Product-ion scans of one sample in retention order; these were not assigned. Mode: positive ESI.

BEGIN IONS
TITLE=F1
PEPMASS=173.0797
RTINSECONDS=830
117.060 91
133.932 69
173.077 999
END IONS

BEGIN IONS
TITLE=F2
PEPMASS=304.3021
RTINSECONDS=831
91.056 255
102.075 109
123.053 129
151.013 101
167.091 158
185.016 117
203.096 109
211.097 109
212.244 125
213.075 97
261.883 117
278.153 133
302.304 162
304.305 999
END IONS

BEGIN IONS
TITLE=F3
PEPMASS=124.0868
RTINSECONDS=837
123.055 10
123.091 145
123.965 50
124.040 126
124.087 999
END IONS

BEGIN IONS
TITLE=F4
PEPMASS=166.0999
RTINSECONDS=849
80.947 78
82.026 22
83.051 17
107.056 17
120.078 37
120.973 22
121.973 29
124.086 258
125.089 64
126.102 25
132.045 20
148.087 100
148.982 19
166.099 999
END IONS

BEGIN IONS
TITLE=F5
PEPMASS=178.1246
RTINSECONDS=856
135.926 51
136.096 109
138.102 40
155.944 145
161.059 109
178.126 999
END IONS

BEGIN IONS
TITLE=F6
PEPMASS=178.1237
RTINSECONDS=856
119.048 50
136.114 108
137.093 73
138.128 52
178.125 999
END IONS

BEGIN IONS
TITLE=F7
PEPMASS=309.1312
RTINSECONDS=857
90.976 81
107.967 96
125.122 158
158.014 85
158.965 58
185.968 54
242.844 58
307.120 66
307.141 73
309.132 999
END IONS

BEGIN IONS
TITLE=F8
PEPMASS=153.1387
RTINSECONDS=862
117.898 44
153.139 999
END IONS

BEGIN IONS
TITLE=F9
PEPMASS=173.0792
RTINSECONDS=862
87.043 79
126.031 73
143.962 62
148.929 101
173.078 999
END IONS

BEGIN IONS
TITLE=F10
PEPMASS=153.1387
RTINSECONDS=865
134.935 54
153.138 999
END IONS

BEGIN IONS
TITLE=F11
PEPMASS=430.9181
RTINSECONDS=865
135.001 217
158.966 259
180.030 68
219.915 83
226.953 999
231.080 80
294.937 113
298.033 113
362.937 98
388.856 98
409.293 71
417.300 80
428.304 161
429.300 134
END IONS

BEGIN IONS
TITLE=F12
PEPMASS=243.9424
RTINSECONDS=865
90.975 79
124.842 43
133.975 75
135.004 107
173.020 111
175.032 237
175.968 126
203.899 130
242.216 63
242.287 999
END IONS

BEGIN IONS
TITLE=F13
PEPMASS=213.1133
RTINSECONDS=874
130.085 481
199.096 64
213.114 999
END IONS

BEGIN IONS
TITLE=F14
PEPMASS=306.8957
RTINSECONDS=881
82.939 100
90.976 999
108.987 88
124.065 142
191.014 100
205.991 115
218.870 96
238.909 350
239.908 135
246.196 127
249.249 104
272.877 108
283.901 115
305.308 388
END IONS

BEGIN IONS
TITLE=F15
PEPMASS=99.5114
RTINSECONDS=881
78.998 188
83.993 61
87.004 107
88.004 508
89.002 87
96.009 133
97.009 999
98.007 364
END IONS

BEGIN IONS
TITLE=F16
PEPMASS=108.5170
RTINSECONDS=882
76.997 107
77.996 63
87.003 617
89.092 91
95.013 129
96.008 694
96.125 140
96.909 55
97.011 102
98.012 999
99.014 96
99.943 58
END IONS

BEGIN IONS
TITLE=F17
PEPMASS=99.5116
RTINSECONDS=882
77.998 124
78.996 200
86.989 79
88.002 949
89.003 216
90.947 189
91.002 55
92.950 118
96.007 315
97.009 999
98.005 74
END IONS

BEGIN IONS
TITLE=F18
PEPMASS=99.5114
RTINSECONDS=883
78.997 147
79.992 37
82.979 38
86.981 32
87.003 284
88.004 565
89.002 41
91.006 37
96.008 225
97.009 999
98.005 265
END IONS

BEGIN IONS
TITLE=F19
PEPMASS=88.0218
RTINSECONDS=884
85.836 749
88.021 999
END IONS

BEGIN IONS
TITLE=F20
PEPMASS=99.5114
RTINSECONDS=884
83.045 85
83.090 72
86.924 67
87.003 563
87.962 70
88.002 769
89.943 77
92.948 70
95.945 85
96.007 999
97.009 831
98.006 124
END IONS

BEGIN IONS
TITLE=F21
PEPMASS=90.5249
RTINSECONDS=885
74.937 27
76.898 40
77.998 42
79.016 136
79.971 56
81.953 23
87.003 999
87.121 23
87.983 46
88.003 129
88.022 332
END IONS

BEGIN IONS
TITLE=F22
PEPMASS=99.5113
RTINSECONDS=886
79.000 139
79.016 307
87.003 999
87.080 163
88.003 395
88.022 279
89.001 330
92.947 297
96.007 758
97.009 920
END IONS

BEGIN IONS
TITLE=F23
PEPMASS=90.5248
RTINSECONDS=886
77.997 128
78.996 35
79.015 229
87.003 999
88.004 157
88.022 245
89.001 45
END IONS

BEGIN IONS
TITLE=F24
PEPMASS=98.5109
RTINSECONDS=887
77.997 124
78.998 153
87.002 999
88.004 655
88.951 137
90.946 58
90.989 124
95.009 112
96.009 593
97.009 759
END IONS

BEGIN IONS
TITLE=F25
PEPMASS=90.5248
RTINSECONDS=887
77.996 81
78.997 24
79.016 177
87.002 999
87.091 39
88.003 185
88.021 300
89.002 40
END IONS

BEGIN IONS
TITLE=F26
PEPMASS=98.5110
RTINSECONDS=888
77.993 136
78.997 90
81.044 90
82.992 115
86.004 84
87.003 999
87.068 90
87.999 143
88.951 80
89.960 84
90.946 87
96.008 606
96.065 73
97.009 362
END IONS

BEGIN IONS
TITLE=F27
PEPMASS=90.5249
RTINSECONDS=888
79.003 97
83.993 68
87.003 999
87.089 52
88.005 163
88.022 333
END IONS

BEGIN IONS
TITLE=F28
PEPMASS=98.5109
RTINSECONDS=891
77.997 83
82.994 39
86.004 33
87.003 999
90.945 83
95.011 65
95.034 39
96.008 436
97.007 91
END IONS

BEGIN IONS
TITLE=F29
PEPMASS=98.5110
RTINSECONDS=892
74.953 15
77.939 24
77.996 136
78.994 24
82.985 28
86.004 103
87.003 999
90.948 87
95.010 93
95.976 30
96.008 637
96.131 22
97.001 42
END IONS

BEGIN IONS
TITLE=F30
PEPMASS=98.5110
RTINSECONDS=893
77.999 55
78.996 17
82.996 41
86.004 54
87.002 999
89.007 24
90.946 72
95.010 42
95.984 17
96.008 595
96.049 20
96.076 28
97.006 22
END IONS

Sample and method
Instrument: maXis
Run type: blank
Title: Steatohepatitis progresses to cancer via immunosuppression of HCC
